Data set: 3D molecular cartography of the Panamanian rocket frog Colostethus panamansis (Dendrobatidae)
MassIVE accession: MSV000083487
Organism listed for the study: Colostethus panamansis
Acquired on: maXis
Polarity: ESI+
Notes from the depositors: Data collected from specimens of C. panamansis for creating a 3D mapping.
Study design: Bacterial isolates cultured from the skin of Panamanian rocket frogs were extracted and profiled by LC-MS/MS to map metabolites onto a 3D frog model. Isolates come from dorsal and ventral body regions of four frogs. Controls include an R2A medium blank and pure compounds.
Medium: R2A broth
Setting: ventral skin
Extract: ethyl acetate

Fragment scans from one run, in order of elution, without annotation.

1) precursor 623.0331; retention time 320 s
| m/z | rel. int. |
|---|---|
| 623.031 | 100 |
| 540.006 | 87 |
| 477.989 | 32 |
| 558.017 | 29 |
| 475.994 | 20 |
| 393.970 | 17 |
| 455.988 | 17 |
| 415.972 | 12 |
| 331.956 | 12 |
| 413.977 | 11 |
| 541.008 | 10 |
| 351.957 | 7 |
| 289.942 | 7 |
| 395.966 | 4 |
| 287.948 | 4 |
| 457.982 | 4 |
| 290.927 | 4 |
| 353.955 | 4 |

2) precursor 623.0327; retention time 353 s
| m/z | rel. int. |
|---|---|
| 623.032 | 100 |
| 540.006 | 91 |
| 477.990 | 37 |
| 558.017 | 32 |
| 393.970 | 22 |
| 475.995 | 21 |
| 455.989 | 17 |
| 413.976 | 13 |
| 415.971 | 12 |
| 541.009 | 12 |
| 331.955 | 10 |
| 351.960 | 9 |
| 457.982 | 7 |
| 269.937 | 7 |
| 289.941 | 6 |
| 287.947 | 5 |
| 291.937 | 5 |
| 478.983 | 4 |
| 559.020 | 4 |
| 290.927 | 4 |
| 395.966 | 4 |

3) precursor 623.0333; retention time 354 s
| m/z | rel. int. |
|---|---|
| 623.032 | 100 |
| 540.006 | 89 |
| 477.989 | 32 |
| 558.018 | 28 |
| 393.969 | 17 |
| 455.988 | 16 |
| 475.994 | 14 |
| 413.977 | 14 |
| 415.973 | 12 |
| 541.011 | 9 |
| 331.953 | 9 |
| 351.958 | 7 |
| 289.944 | 5 |
| 457.984 | 5 |
| 478.988 | 4 |
| 311.949 | 4 |
| 353.956 | 4 |
| 329.958 | 4 |

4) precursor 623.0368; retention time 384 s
| m/z | rel. int. |
|---|---|
| 623.034 | 100 |
| 540.008 | 86 |
| 558.018 | 27 |
| 477.991 | 25 |
| 475.994 | 20 |
| 393.969 | 19 |
| 413.975 | 15 |
| 455.984 | 13 |
| 415.973 | 12 |
| 541.008 | 11 |
| 331.949 | 8 |
| 457.989 | 6 |
| 289.942 | 5 |
| 351.964 | 4 |
| 478.989 | 4 |
| 287.946 | 4 |
| 353.953 | 4 |
| 290.918 | 4 |
| 291.936 | 4 |
| 333.951 | 3 |
| 329.952 | 3 |
| 559.023 | 3 |

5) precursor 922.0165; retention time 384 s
| m/z | rel. int. |
|---|---|
| 922.004 | 100 |
| 622.046 | 11 |
| 305.136 | 8 |
| 358.953 | 7 |
| 724.619 | 6 |
| 631.752 | 6 |
| 653.926 | 6 |
| 644.028 | 6 |
| 813.926 | 6 |
| 791.036 | 5 |
| 831.627 | 5 |
| 790.994 | 5 |
| 746.237 | 4 |
| 790.061 | 4 |

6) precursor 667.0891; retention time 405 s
| m/z | rel. int. |
|---|---|
| 622.032 | 100 |
| 623.031 | 21 |
| 540.004 | 12 |
| 413.980 | 4 |
| 558.003 | 4 |
| 466.698 | 2 |
| 592.719 | 2 |
| 392.086 | 2 |
| 624.033 | 2 |
| 329.271 | 2 |

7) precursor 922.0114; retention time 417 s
| m/z | rel. int. |
|---|---|
| 922.005 | 100 |
| 644.008 | 10 |
| 622.032 | 6 |
| 776.632 | 5 |
| 751.001 | 5 |
| 754.558 | 5 |
| 301.216 | 4 |
| 683.540 | 4 |

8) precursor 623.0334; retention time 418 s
| m/z | rel. int. |
|---|---|
| 623.032 | 100 |
| 540.006 | 96 |
| 477.988 | 31 |
| 558.017 | 26 |
| 475.992 | 19 |
| 455.988 | 19 |
| 393.970 | 18 |
| 413.977 | 13 |
| 541.009 | 11 |
| 415.972 | 11 |
| 331.955 | 11 |
| 351.960 | 9 |
| 457.983 | 6 |
| 289.942 | 6 |
| 269.937 | 4 |
| 329.960 | 4 |
| 311.945 | 4 |
| 287.948 | 4 |
| 353.954 | 4 |
| 559.019 | 4 |

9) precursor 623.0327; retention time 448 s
| m/z | rel. int. |
|---|---|
| 623.032 | 100 |
| 540.006 | 87 |
| 477.989 | 37 |
| 558.017 | 31 |
| 393.971 | 23 |
| 455.988 | 19 |
| 475.993 | 18 |
| 413.977 | 15 |
| 331.954 | 13 |
| 415.973 | 12 |
| 541.008 | 11 |
| 351.960 | 8 |
| 289.944 | 7 |
| 457.983 | 7 |
| 353.955 | 5 |
| 478.989 | 5 |
| 269.936 | 5 |
| 395.966 | 4 |
| 287.947 | 4 |
| 373.964 | 4 |
| 352.945 | 4 |
| 125.992 | 4 |

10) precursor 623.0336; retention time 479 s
| m/z | rel. int. |
|---|---|
| 623.033 | 100 |
| 540.005 | 98 |
| 477.990 | 38 |
| 558.016 | 33 |
| 475.994 | 24 |
| 393.970 | 24 |
| 455.988 | 18 |
| 413.975 | 13 |
| 331.953 | 13 |
| 415.972 | 12 |
| 541.007 | 11 |
| 351.962 | 7 |
| 289.942 | 7 |
| 478.984 | 5 |
| 353.954 | 5 |
| 395.967 | 5 |
| 457.981 | 5 |
| 373.966 | 5 |
| 333.949 | 4 |
| 287.948 | 4 |
| 291.938 | 4 |
| 349.964 | 4 |
| 391.975 | 4 |
| 274.932 | 4 |

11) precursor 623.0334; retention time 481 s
| m/z | rel. int. |
|---|---|
| 623.031 | 100 |
| 540.006 | 94 |
| 477.990 | 36 |
| 558.018 | 29 |
| 475.994 | 23 |
| 455.987 | 20 |
| 393.970 | 20 |
| 413.978 | 16 |
| 415.973 | 15 |
| 541.009 | 12 |
| 351.960 | 12 |
| 331.952 | 11 |
| 457.980 | 6 |
| 289.943 | 6 |
| 353.955 | 5 |
| 478.989 | 5 |
| 373.963 | 5 |
| 395.965 | 5 |
| 311.947 | 5 |
| 333.948 | 4 |
| 329.958 | 4 |
| 125.993 | 4 |
| 559.019 | 4 |
| 292.921 | 4 |
| 291.937 | 4 |

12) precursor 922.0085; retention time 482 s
| m/z | rel. int. |
|---|---|
| 922.011 | 100 |
| 622.031 | 19 |
| 554.160 | 6 |
| 790.029 | 6 |
| 591.114 | 6 |
| 285.118 | 5 |
| 644.031 | 5 |
| 819.842 | 5 |
| 634.813 | 5 |
| 411.970 | 5 |
| 815.785 | 5 |
| 702.629 | 5 |
| 307.109 | 5 |
| 186.064 | 4 |
| 417.105 | 4 |
| 612.607 | 4 |
| 158.022 | 4 |
| 281.040 | 4 |
| 685.853 | 4 |
| 220.975 | 4 |
| 236.123 | 4 |
| 559.894 | 4 |
| 772.212 | 4 |

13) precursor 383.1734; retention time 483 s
| m/z | rel. int. |
|---|---|
| 383.168 | 100 |
| 258.124 | 61 |
| 243.118 | 15 |
| 110.074 | 11 |
| 314.119 | 11 |
| 235.123 | 10 |
| 149.061 | 10 |
| 259.134 | 10 |
| 154.076 | 8 |
| 310.152 | 8 |
| 98.096 | 7 |
| 158.968 | 7 |
| 347.189 | 7 |
| 131.053 | 7 |
| 234.113 | 6 |
| 246.850 | 6 |
| 107.048 | 6 |
| 157.973 | 6 |
| 270.058 | 6 |
| 218.108 | 6 |
| 182.972 | 6 |
| 260.145 | 6 |
| 296.187 | 6 |
| 342.278 | 6 |
| 231.098 | 6 |
| 276.147 | 6 |
| 187.105 | 6 |
| 328.819 | 6 |
| 140.073 | 5 |
| 270.951 | 5 |
| 99.998 | 5 |
| 103.053 | 5 |
| 214.053 | 5 |
| 263.113 | 5 |
| 196.073 | 5 |
| 300.057 | 5 |

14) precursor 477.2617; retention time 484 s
| m/z | rel. int. |
|---|---|
| 432.208 | 100 |
| 477.261 | 77 |
| 433.208 | 40 |
| 386.190 | 23 |
| 294.172 | 18 |
| 295.173 | 16 |
| 217.079 | 10 |
| 140.067 | 9 |
| 349.133 | 9 |
| 210.127 | 8 |
| 200.873 | 8 |
| 430.196 | 7 |
| 162.097 | 7 |
| 103.058 | 7 |
| 238.150 | 7 |
| 232.093 | 7 |
| 268.142 | 6 |
| 154.136 | 6 |
| 312.177 | 6 |
| 475.241 | 6 |
| 339.263 | 6 |
| 357.167 | 6 |
| 313.189 | 6 |
| 222.150 | 6 |
| 411.179 | 6 |
| 414.188 | 6 |
| 418.187 | 6 |
| 142.084 | 6 |
| 256.965 | 6 |
| 177.090 | 5 |
| 372.144 | 5 |
| 136.062 | 5 |
| 216.052 | 5 |
| 240.167 | 5 |
| 325.838 | 5 |
| 220.169 | 5 |

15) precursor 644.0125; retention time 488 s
| m/z | rel. int. |
|---|---|
| 644.012 | 100 |
| 357.172 | 13 |
| 304.162 | 12 |
| 226.123 | 10 |
| 171.153 | 9 |
| 217.118 | 8 |
| 406.498 | 8 |
| 230.796 | 8 |
| 257.077 | 8 |
| 427.132 | 8 |
| 523.797 | 8 |
| 268.974 | 7 |
| 153.122 | 7 |
| 172.108 | 7 |
| 622.018 | 7 |
| 582.019 | 7 |
| 494.891 | 7 |
| 348.139 | 7 |
| 358.177 | 7 |
| 626.840 | 7 |
| 384.987 | 7 |
| 529.101 | 7 |
| 209.083 | 6 |
| 517.229 | 6 |
| 115.087 | 6 |
| 287.135 | 6 |
| 367.170 | 6 |
| 371.114 | 6 |
| 622.202 | 6 |
| 435.005 | 6 |
| 602.038 | 6 |
| 258.113 | 6 |
| 473.265 | 6 |
| 533.802 | 6 |
| 376.866 | 6 |
| 486.827 | 6 |

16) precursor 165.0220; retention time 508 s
| m/z | rel. int. |
|---|---|
| 151.029 | 100 |
| 133.012 | 88 |
| 137.028 | 25 |
| 124.083 | 21 |

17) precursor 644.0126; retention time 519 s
| m/z | rel. int. |
|---|---|
| 644.012 | 100 |
| 602.026 | 17 |
| 229.151 | 7 |
| 125.094 | 7 |
| 557.798 | 7 |
| 335.888 | 6 |
| 603.016 | 6 |
| 99.051 | 6 |
| 176.106 | 6 |
| 567.212 | 5 |
| 480.048 | 5 |
| 386.955 | 5 |
| 291.156 | 5 |
| 334.047 | 5 |
| 255.012 | 5 |
| 468.057 | 5 |
| 525.252 | 5 |
| 215.104 | 4 |
| 550.348 | 4 |
| 259.090 | 4 |
| 435.210 | 4 |
| 128.072 | 4 |
| 316.970 | 4 |
| 206.968 | 4 |
| 186.965 | 4 |
| 483.363 | 4 |
| 292.859 | 4 |
| 332.986 | 4 |
| 358.251 | 4 |
| 315.105 | 4 |
| 472.756 | 4 |
| 524.946 | 4 |
| 374.959 | 4 |
| 442.073 | 4 |
| 561.332 | 4 |
| 598.940 | 4 |

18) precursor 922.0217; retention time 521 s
| m/z | rel. int. |
|---|---|
| 922.009 | 100 |
| 622.026 | 13 |
| 412.823 | 8 |
| 449.023 | 7 |
| 558.166 | 7 |
| 154.083 | 7 |
| 789.985 | 7 |
| 748.078 | 7 |
| 904.349 | 7 |
| 367.196 | 6 |
| 200.136 | 6 |
| 286.959 | 6 |
| 612.722 | 6 |
| 878.282 | 6 |
| 403.962 | 6 |
| 303.171 | 5 |
| 437.073 | 5 |
| 498.148 | 5 |
| 534.761 | 5 |
| 545.695 | 5 |
| 738.733 | 5 |
| 593.607 | 5 |
| 698.418 | 5 |
| 192.076 | 5 |
| 251.132 | 5 |
| 588.158 | 5 |
| 601.016 | 5 |
| 632.585 | 5 |
| 738.072 | 5 |
| 533.006 | 5 |
| 690.127 | 5 |
| 166.076 | 5 |
| 797.363 | 5 |
| 645.004 | 4 |
| 652.261 | 4 |
| 678.999 | 4 |

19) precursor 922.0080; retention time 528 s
| m/z | rel. int. |
|---|---|
| 922.010 | 100 |
| 470.966 | 11 |
| 327.058 | 8 |
| 855.546 | 8 |
| 233.138 | 8 |
| 465.705 | 8 |
| 266.988 | 7 |
| 267.108 | 7 |
| 723.347 | 7 |
| 503.929 | 7 |
| 527.895 | 7 |
| 446.948 | 6 |
| 433.802 | 6 |
| 358.912 | 6 |
| 271.110 | 6 |
| 783.370 | 6 |
| 635.883 | 6 |
| 380.264 | 5 |
| 540.030 | 5 |
| 448.937 | 5 |
| 506.930 | 5 |
| 555.894 | 5 |
| 291.163 | 5 |
| 389.872 | 5 |
| 398.913 | 5 |
| 500.578 | 5 |
| 538.031 | 5 |
| 562.745 | 5 |
| 607.044 | 5 |
| 670.936 | 5 |
| 429.862 | 5 |
| 697.969 | 5 |
| 383.023 | 5 |
| 404.028 | 5 |
| 546.191 | 5 |
| 414.140 | 5 |

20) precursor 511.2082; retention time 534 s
| m/z | rel. int. |
|---|---|
| 301.072 | 100 |
| 302.075 | 16 |
| 231.107 | 13 |
| 236.130 | 8 |
| 382.124 | 8 |
| 342.678 | 8 |
| 211.089 | 8 |
| 326.039 | 7 |
| 310.931 | 7 |
| 285.094 | 7 |
| 319.057 | 6 |
| 279.088 | 6 |
| 332.965 | 6 |
| 204.041 | 6 |
| 214.865 | 6 |
| 239.038 | 6 |
| 353.154 | 6 |
| 185.051 | 6 |
| 212.174 | 6 |
| 145.054 | 6 |
| 140.895 | 5 |
| 165.083 | 5 |
| 378.780 | 5 |
| 209.111 | 5 |
| 211.135 | 5 |
| 223.070 | 5 |
| 250.149 | 5 |
| 419.081 | 5 |
| 425.222 | 5 |
| 447.209 | 5 |

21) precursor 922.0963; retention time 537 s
| m/z | rel. int. |
|---|---|
| 301.076 | 100 |
| 267.109 | 35 |
| 450.930 | 13 |
| 640.531 | 12 |
| 255.144 | 12 |
| 666.392 | 11 |
| 210.848 | 11 |
| 229.053 | 11 |
| 634.982 | 11 |
| 369.203 | 10 |
| 518.830 | 10 |
| 662.912 | 10 |
| 303.085 | 10 |
| 616.016 | 10 |
| 121.060 | 10 |
| 565.957 | 9 |
| 181.013 | 9 |
| 469.110 | 9 |
| 678.971 | 9 |
| 619.041 | 9 |
| 420.194 | 9 |
| 686.929 | 9 |
| 597.909 | 9 |
| 700.882 | 9 |
| 869.054 | 9 |
| 309.998 | 8 |
| 407.061 | 8 |
| 436.974 | 8 |
| 559.693 | 8 |
| 577.746 | 8 |
| 888.740 | 8 |
| 567.232 | 8 |
| 892.898 | 8 |

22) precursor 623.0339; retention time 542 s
| m/z | rel. int. |
|---|---|
| 623.033 | 100 |
| 540.006 | 97 |
| 477.990 | 46 |
| 558.017 | 35 |
| 475.994 | 27 |
| 393.970 | 25 |
| 455.989 | 19 |
| 415.973 | 14 |
| 413.977 | 14 |
| 331.951 | 14 |
| 541.011 | 14 |
| 351.962 | 10 |
| 457.985 | 6 |
| 289.942 | 6 |
| 373.964 | 6 |
| 478.993 | 5 |
| 353.957 | 5 |
| 287.948 | 5 |
| 395.965 | 4 |
| 559.016 | 4 |
| 391.975 | 4 |
| 290.929 | 4 |

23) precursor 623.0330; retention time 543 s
| m/z | rel. int. |
|---|---|
| 623.032 | 100 |
| 540.007 | 86 |
| 477.990 | 34 |
| 558.020 | 28 |
| 475.992 | 19 |
| 455.987 | 18 |
| 393.970 | 16 |
| 415.972 | 12 |
| 541.008 | 11 |
| 331.952 | 9 |
| 351.959 | 9 |
| 413.980 | 9 |
| 457.986 | 6 |
| 291.938 | 5 |
| 269.936 | 5 |
| 289.942 | 5 |
| 333.951 | 5 |
| 353.953 | 5 |
| 287.950 | 5 |
| 559.020 | 5 |
| 290.929 | 5 |
| 373.962 | 5 |
| 395.968 | 4 |
| 478.987 | 4 |
| 125.992 | 4 |
| 311.945 | 4 |
| 329.961 | 4 |
| 349.966 | 4 |

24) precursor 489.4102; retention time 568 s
| m/z | rel. int. |
|---|---|
| 444.347 | 100 |
| 489.414 | 40 |
| 445.355 | 32 |
| 446.346 | 9 |
| 115.968 | 7 |
| 172.056 | 6 |
| 190.896 | 6 |
| 183.000 | 6 |
| 161.063 | 6 |
| 212.940 | 5 |
| 282.187 | 5 |
| 249.971 | 5 |
| 139.003 | 5 |
| 328.864 | 5 |
| 382.061 | 5 |
| 125.120 | 5 |
| 331.216 | 5 |
| 412.950 | 5 |
| 241.037 | 5 |
| 241.076 | 5 |
| 244.798 | 5 |
| 260.177 | 5 |
| 239.122 | 4 |
| 426.292 | 4 |
| 424.260 | 4 |
| 171.007 | 4 |
| 178.995 | 4 |
| 387.296 | 4 |
| 453.694 | 4 |

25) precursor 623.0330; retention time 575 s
| m/z | rel. int. |
|---|---|
| 623.032 | 100 |
| 540.006 | 77 |
| 477.991 | 29 |
| 558.017 | 25 |
| 393.969 | 15 |
| 475.993 | 14 |
| 455.987 | 13 |
| 415.971 | 12 |
| 541.011 | 10 |
| 413.979 | 8 |
| 331.954 | 8 |
| 351.961 | 7 |
| 289.944 | 5 |
| 395.966 | 4 |
| 478.975 | 4 |
| 353.956 | 4 |
| 287.946 | 4 |
| 559.018 | 3 |
| 373.966 | 3 |

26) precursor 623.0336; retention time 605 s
| m/z | rel. int. |
|---|---|
| 623.032 | 100 |
| 540.006 | 81 |
| 558.013 | 32 |
| 477.992 | 30 |
| 393.971 | 22 |
| 475.994 | 18 |
| 455.987 | 15 |
| 415.971 | 14 |
| 413.978 | 14 |
| 541.010 | 13 |
| 331.954 | 11 |
| 351.957 | 8 |
| 559.015 | 6 |
| 289.944 | 6 |
| 353.957 | 5 |
| 457.981 | 5 |
| 311.945 | 4 |
| 290.927 | 4 |
| 329.958 | 4 |
| 395.970 | 4 |
| 204.974 | 4 |
| 269.935 | 4 |
| 291.941 | 4 |

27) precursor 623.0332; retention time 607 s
| m/z | rel. int. |
|---|---|
| 623.031 | 100 |
| 540.005 | 85 |
| 477.989 | 32 |
| 558.017 | 31 |
| 475.992 | 29 |
| 393.970 | 22 |
| 455.988 | 15 |
| 415.973 | 15 |
| 331.955 | 12 |
| 413.976 | 12 |
| 541.005 | 10 |
| 351.960 | 6 |
| 289.944 | 6 |
| 478.987 | 6 |
| 457.978 | 6 |
| 269.937 | 5 |
| 373.967 | 5 |
| 352.942 | 5 |
| 395.969 | 5 |
| 287.951 | 5 |
| 559.010 | 4 |
| 309.952 | 4 |

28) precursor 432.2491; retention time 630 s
| m/z | rel. int. |
|---|---|
| 119.087 | 100 |
| 135.082 | 76 |
| 107.088 | 18 |
| 311.298 | 11 |
| 249.163 | 10 |
| 432.250 | 10 |
| 387.190 | 9 |
| 388.174 | 9 |
| 233.081 | 9 |
| 120.090 | 9 |
| 222.152 | 8 |
| 133.068 | 8 |
| 203.925 | 8 |
| 161.094 | 8 |
| 172.008 | 7 |
| 236.134 | 7 |
| 99.042 | 7 |
| 142.993 | 7 |
| 111.083 | 7 |
| 109.063 | 6 |
| 389.191 | 6 |
| 390.189 | 6 |
| 311.172 | 6 |
| 129.097 | 6 |
| 193.038 | 6 |
| 290.978 | 6 |
| 133.973 | 6 |
| 148.115 | 6 |
| 206.026 | 6 |
| 202.966 | 6 |
| 283.112 | 6 |
| 285.021 | 5 |
| 137.075 | 5 |
| 108.084 | 5 |
| 171.013 | 5 |
| 163.111 | 5 |

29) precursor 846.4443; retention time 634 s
| m/z | rel. int. |
|---|---|
| 437.194 | 100 |
| 119.086 | 49 |
| 415.206 | 36 |
| 135.082 | 16 |
| 281.140 | 14 |
| 416.215 | 10 |
| 438.195 | 6 |
| 417.215 | 5 |
| 120.091 | 3 |
| 107.087 | 3 |
| 282.148 | 2 |
| 136.085 | 2 |

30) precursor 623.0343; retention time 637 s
| m/z | rel. int. |
|---|---|
| 540.006 | 100 |
| 623.032 | 93 |
| 477.988 | 30 |
| 475.995 | 28 |
| 558.018 | 25 |
| 393.972 | 19 |
| 455.987 | 14 |
| 541.009 | 12 |
| 413.979 | 11 |
| 331.954 | 11 |
| 415.971 | 10 |
| 289.943 | 8 |
| 351.961 | 7 |
| 329.959 | 6 |
| 291.939 | 6 |
| 478.993 | 5 |
| 287.948 | 5 |
| 333.952 | 4 |
| 559.018 | 4 |
| 457.985 | 4 |
| 269.939 | 4 |
| 248.980 | 4 |
| 290.924 | 3 |
| 371.965 | 3 |
| 267.943 | 3 |
| 353.957 | 3 |

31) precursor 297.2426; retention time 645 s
| m/z | rel. int. |
|---|---|
| 283.028 | 100 |
| 265.019 | 80 |
| 267.002 | 68 |
| 281.051 | 67 |
| 282.052 | 50 |
| 225.042 | 50 |
| 284.025 | 45 |
| 226.038 | 30 |
| 295.115 | 30 |
| 112.075 | 27 |
| 133.067 | 27 |
| 141.121 | 25 |
| 151.102 | 25 |
| 191.129 | 25 |
| 170.950 | 22 |
| 133.106 | 21 |
| 100.959 | 21 |
| 177.173 | 21 |
| 211.142 | 21 |
| 235.208 | 20 |
| 266.014 | 19 |
| 235.170 | 19 |
| 267.994 | 19 |
| 267.134 | 18 |
| 192.105 | 18 |
| 248.878 | 18 |
| 285.016 | 18 |
| 255.263 | 17 |
| 119.074 | 17 |
| 149.144 | 17 |
| 295.152 | 17 |
| 168.032 | 16 |
| 213.855 | 15 |

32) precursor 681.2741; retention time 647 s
| m/z | rel. int. |
|---|---|
| 681.275 | 100 |
| 591.277 | 26 |
| 635.270 | 14 |
| 437.204 | 9 |
| 384.179 | 8 |
| 133.086 | 7 |
| 111.085 | 7 |
| 173.080 | 7 |
| 109.100 | 6 |
| 488.037 | 6 |
| 323.237 | 6 |
| 301.177 | 6 |
| 622.022 | 6 |
| 335.185 | 6 |
| 593.304 | 6 |
| 636.283 | 6 |
| 400.666 | 5 |
| 188.980 | 5 |
| 179.096 | 5 |
| 347.253 | 5 |
| 342.206 | 5 |
| 121.086 | 5 |
| 545.270 | 5 |
| 319.222 | 5 |
| 405.156 | 5 |
| 247.096 | 5 |
| 254.169 | 5 |
| 309.040 | 5 |
| 483.144 | 5 |
| 633.138 | 5 |
| 426.142 | 4 |
| 678.383 | 4 |
| 415.201 | 4 |
| 443.234 | 4 |
| 285.124 | 4 |
| 227.090 | 4 |

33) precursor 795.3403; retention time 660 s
| m/z | rel. int. |
|---|---|
| 795.344 | 100 |
| 705.340 | 22 |
| 706.343 | 10 |
| 177.955 | 9 |
| 318.069 | 9 |
| 467.193 | 9 |
| 100.110 | 8 |
| 319.226 | 8 |
| 485.122 | 8 |
| 523.140 | 8 |
| 659.338 | 8 |
| 290.224 | 8 |
| 373.222 | 7 |
| 587.550 | 7 |
| 431.128 | 7 |
| 749.327 | 7 |
| 381.284 | 7 |
| 253.109 | 7 |
| 335.973 | 7 |
| 149.092 | 7 |
| 479.240 | 7 |
| 174.923 | 6 |
| 436.955 | 6 |
| 647.347 | 6 |
| 182.092 | 6 |
| 115.074 | 6 |
| 249.087 | 6 |
| 566.259 | 6 |
| 666.370 | 6 |
| 291.012 | 6 |
| 373.127 | 6 |
| 211.096 | 6 |
| 253.153 | 6 |
| 368.180 | 6 |
| 173.076 | 6 |
| 224.059 | 5 |

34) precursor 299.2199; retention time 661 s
| m/z | rel. int. |
|---|---|
| 299.219 | 100 |
| 268.001 | 12 |
| 95.050 | 9 |
| 137.096 | 8 |
| 238.938 | 8 |
| 109.101 | 7 |
| 155.068 | 7 |
| 151.941 | 7 |
| 285.014 | 7 |
| 239.140 | 7 |
| 163.147 | 7 |
| 177.095 | 7 |
| 206.008 | 7 |
| 99.048 | 6 |
| 151.110 | 6 |
| 279.229 | 6 |
| 97.100 | 6 |
| 154.005 | 6 |
| 284.031 | 6 |
| 283.277 | 6 |
| 107.091 | 6 |
| 248.042 | 6 |
| 111.045 | 5 |
| 148.129 | 5 |
| 133.101 | 5 |
| 213.109 | 5 |
| 282.153 | 5 |

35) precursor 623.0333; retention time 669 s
| m/z | rel. int. |
|---|---|
| 623.032 | 100 |
| 540.007 | 100 |
| 477.988 | 46 |
| 558.016 | 32 |
| 455.985 | 27 |
| 475.990 | 24 |
| 393.972 | 22 |
| 413.978 | 18 |
| 415.974 | 16 |
| 541.008 | 11 |
| 331.954 | 10 |
| 351.962 | 10 |
| 457.977 | 9 |
| 289.942 | 8 |
| 290.929 | 7 |
| 353.952 | 6 |
| 333.945 | 6 |
| 395.967 | 5 |
| 373.964 | 5 |
| 559.017 | 5 |
| 349.970 | 4 |
| 329.955 | 4 |
| 168.000 | 4 |
| 354.950 | 4 |
| 269.941 | 4 |
| 478.989 | 4 |

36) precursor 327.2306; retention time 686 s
| m/z | rel. int. |
|---|---|
| 327.228 | 100 |
| 325.210 | 28 |
| 113.060 | 13 |
| 109.101 | 9 |
| 131.087 | 8 |
| 135.047 | 7 |
| 325.155 | 6 |
| 267.233 | 6 |
| 170.116 | 6 |
| 142.093 | 6 |
| 178.077 | 6 |
| 212.030 | 5 |
| 252.171 | 5 |
| 216.111 | 5 |
| 281.166 | 5 |
| 153.067 | 5 |

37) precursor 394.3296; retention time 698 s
| m/z | rel. int. |
|---|---|
| 394.331 | 100 |
| 291.171 | 13 |
| 187.097 | 11 |
| 214.980 | 10 |
| 206.117 | 10 |
| 335.340 | 9 |
| 234.104 | 9 |
| 165.087 | 9 |
| 149.074 | 8 |
| 217.201 | 8 |
| 244.025 | 8 |
| 111.054 | 8 |
| 124.036 | 7 |
| 209.081 | 7 |
| 118.082 | 7 |
| 252.248 | 7 |
| 164.101 | 7 |
| 167.031 | 7 |
| 136.092 | 6 |
| 181.152 | 6 |
| 247.013 | 6 |
| 392.192 | 6 |
| 234.181 | 6 |
| 214.135 | 6 |
| 137.100 | 6 |
| 336.222 | 6 |
| 284.235 | 6 |
| 313.948 | 6 |
| 182.089 | 6 |
| 343.662 | 6 |
| 376.315 | 6 |
| 123.078 | 6 |
| 380.193 | 6 |
| 121.028 | 5 |
| 249.120 | 5 |
| 282.252 | 5 |

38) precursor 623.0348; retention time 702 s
| m/z | rel. int. |
|---|---|
| 623.032 | 100 |
| 540.004 | 76 |
| 558.019 | 30 |
| 477.987 | 24 |
| 455.988 | 16 |
| 331.954 | 13 |
| 393.969 | 13 |
| 475.995 | 13 |
| 413.980 | 11 |
| 541.012 | 10 |
| 478.987 | 9 |
| 415.969 | 8 |
| 351.961 | 7 |
| 287.946 | 6 |
| 289.942 | 6 |
| 291.940 | 5 |
| 395.963 | 5 |
| 274.931 | 5 |
| 329.957 | 5 |
| 269.941 | 5 |
| 290.927 | 4 |
| 476.993 | 4 |
| 411.979 | 4 |

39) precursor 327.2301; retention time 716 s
| m/z | rel. int. |
|---|---|
| 327.228 | 100 |
| 325.215 | 21 |
| 310.313 | 9 |
| 255.128 | 7 |
| 257.174 | 6 |
| 97.061 | 6 |
| 180.097 | 6 |
| 170.115 | 6 |
| 137.136 | 6 |
| 148.124 | 5 |
| 179.066 | 5 |
| 208.099 | 5 |
| 284.297 | 5 |
| 109.107 | 5 |
| 219.234 | 5 |
| 290.100 | 5 |
| 133.102 | 5 |
| 149.097 | 5 |
| 282.156 | 5 |
| 294.192 | 5 |
| 310.194 | 5 |
| 136.120 | 5 |
| 281.287 | 5 |
| 308.161 | 5 |
| 109.062 | 4 |
| 161.066 | 4 |
| 122.103 | 4 |
| 309.174 | 4 |
| 294.160 | 4 |

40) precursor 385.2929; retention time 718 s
| m/z | rel. int. |
|---|---|
| 385.291 | 100 |
| 383.294 | 13 |
| 159.114 | 11 |
| 382.284 | 10 |
| 107.083 | 9 |
| 177.090 | 8 |
| 109.064 | 7 |
| 383.197 | 7 |
| 252.195 | 7 |
| 192.113 | 7 |
| 338.324 | 7 |
| 114.126 | 6 |
| 123.041 | 6 |
| 207.171 | 6 |
| 151.160 | 6 |
| 311.150 | 6 |
| 136.063 | 6 |
| 151.077 | 6 |
| 222.082 | 6 |
| 269.114 | 6 |
| 221.074 | 6 |
| 333.274 | 6 |
| 351.899 | 6 |
| 324.233 | 5 |
| 129.070 | 5 |
| 151.047 | 5 |
| 179.063 | 5 |
| 96.872 | 5 |
